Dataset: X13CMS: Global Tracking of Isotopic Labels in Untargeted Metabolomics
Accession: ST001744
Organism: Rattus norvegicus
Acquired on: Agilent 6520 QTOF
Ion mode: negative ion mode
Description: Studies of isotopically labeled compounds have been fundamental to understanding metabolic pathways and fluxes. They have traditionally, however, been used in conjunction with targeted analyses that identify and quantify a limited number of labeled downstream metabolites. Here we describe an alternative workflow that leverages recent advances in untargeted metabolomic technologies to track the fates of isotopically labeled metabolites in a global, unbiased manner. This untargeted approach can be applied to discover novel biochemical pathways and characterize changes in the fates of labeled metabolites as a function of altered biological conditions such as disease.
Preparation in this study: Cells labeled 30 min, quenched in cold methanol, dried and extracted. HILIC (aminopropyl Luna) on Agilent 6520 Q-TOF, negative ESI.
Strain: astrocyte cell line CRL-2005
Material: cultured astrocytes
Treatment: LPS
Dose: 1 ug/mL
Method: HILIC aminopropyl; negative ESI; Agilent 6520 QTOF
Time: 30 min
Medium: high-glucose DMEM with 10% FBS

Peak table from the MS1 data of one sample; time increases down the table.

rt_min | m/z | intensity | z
20.21 | 934.487 | 3.2e3 | -
20.21 | 755.692 | 3.0e3 | -
20.21 | 1018.514 | 2.9e3 | -
20.23 | 698.661 | 3.8e3 | -
20.23 | 874.541 | 3.6e3 | -
20.24 | 904.509 | 1.4e4 | -
20.24 | 178.049 | 1.3e4 | -
20.24 | 128.036 | 1.0e4 | -
20.24 | 668.685 | 9.8e3 | -
20.24 | 726.649 | 7.3e3 | -
20.24 | 900.521 | 5.8e3 | -
20.24 | 674.664 | 5.1e3 | -
20.24 | 784.599 | 4.9e3 | 1
20.24 | 699.659 | 4.8e3 | -
20.24 | 758.617 | 4.4e3 | -
20.24 | 759.613 | 4.0e3 | -
20.24 | 666.685 | 3.7e3 | -
20.24 | 616.714 | 3.7e3 | -
20.24 | 756.621 | 3.3e3 | -
20.26 | 612.720 | 1.4e4 | 1
20.26 | 902.517 | 1.2e4 | 1
20.26 | 906.503 | 1.2e4 | -
20.26 | 844.560 | 5.3e3 | -
20.26 | 440.843 | 4.9e3 | -
20.26 | 1020.437 | 4.3e3 | 1
20.28 | 728.637 | 1.3e4 | 1
20.28 | 788.589 | 1.0e4 | -
20.28 | 786.595 | 9.0e3 | 1
20.28 | 882.520 | 5.0e3 | -
20.28 | 876.521 | 4.1e3 | -
20.28 | 558.754 | 3.1e3 | -
20.28 | 932.511 | 2.6e3 | -
20.29 | 908.494 | 7.6e3 | -
20.29 | 846.548 | 6.4e3 | -
20.29 | 962.469 | 5.2e3 | 1
20.29 | 757.620 | 4.1e3 | -
20.29 | 905.507 | 4.1e3 | -
20.29 | 884.521 | 4.0e3 | -
20.29 | 933.495 | 3.5e3 | -
20.29 | 792.575 | 3.4e3 | -
20.29 | 935.481 | 2.9e3 | -
20.29 | 760.611 | 2.8e3 | 1
20.29 | 702.643 | 2.7e3 | -
20.29 | 754.698 | 2.6e3 | -
20.31 | 700.652 | 4.8e3 | -
20.31 | 1078.388 | 4.4e3 | -
20.31 | 875.525 | 3.8e3 | -
20.31 | 1082.365 | 3.7e3 | -
20.31 | 845.553 | 3.5e3 | -
20.31 | 734.621 | 3.1e3 | -
20.31 | 1142.337 | 2.7e3 | -
20.32 | 1022.418 | 4.4e3 | -
20.32 | 731.625 | 3.2e3 | -
20.32 | 876.497 | 3.0e3 | -
20.32 | 706.551 | 2.6e3 | -
20.34 | 1138.339 | 5.2e3 | -
20.34 | 1080.378 | 4.9e3 | -
20.34 | 848.528 | 4.7e3 | -
20.34 | 701.626 | 3.2e3 | -
20.34 | 785.600 | 3.2e3 | -
20.34 | 960.484 | 3.1e3 | 1
20.35 | 704.563 | 5.1e3 | -
20.35 | 849.468 | 4.3e3 | -
20.35 | 734.526 | 4.0e3 | -
20.35 | 877.485 | 3.4e3 | -
20.35 | 818.486 | 3.0e3 | -
20.35 | 1134.346 | 2.6e3 | -
20.37 | 645.611 | 5.1e3 | -
20.37 | 703.570 | 5.0e3 | -
20.37 | 1140.330 | 4.4e3 | -
20.37 | 210.063 | 4.1e3 | -
20.37 | 881.441 | 3.3e3 | -
20.39 | 119.034 | 4.6e3 | -
20.39 | 821.477 | 4.4e3 | -
20.39 | 647.601 | 3.4e3 | 1
20.39 | 910.444 | 3.1e3 | -
20.39 | 1076.399 | 2.8e3 | -
20.40 | 674.584 | 6.2e3 | -
20.40 | 851.462 | 3.9e3 | -
20.40 | 676.575 | 3.8e3 | -
20.40 | 643.622 | 3.5e3 | -
20.40 | 886.517 | 2.6e3 | -
20.40 | 1430.132 | 2.5e3 | -
20.42 | 1136.345 | 4.4e3 | -
20.42 | 879.446 | 4.0e3 | -
20.42 | 822.474 | 3.8e3 | -
20.42 | 966.416 | 3.1e3 | -
20.42 | 1084.339 | 2.6e3 | -
20.43 | 174.087 | 1.0e4 | -
20.43 | 673.592 | 5.2e3 | -
20.43 | 675.585 | 4.8e3 | -
20.43 | 733.544 | 4.6e3 | -
20.43 | 820.481 | 4.5e3 | -
20.43 | 877.464 | 3.7e3 | -
20.43 | 1024.387 | 3.0e3 | -
20.43 | 823.446 | 2.6e3 | -
20.43 | 1113.280 | 2.5e3 | 1
20.45 | 908.469 | 5.4e3 | -
20.45 | 644.610 | 5.1e3 | -
20.45 | 790.578 | 4.8e3 | -
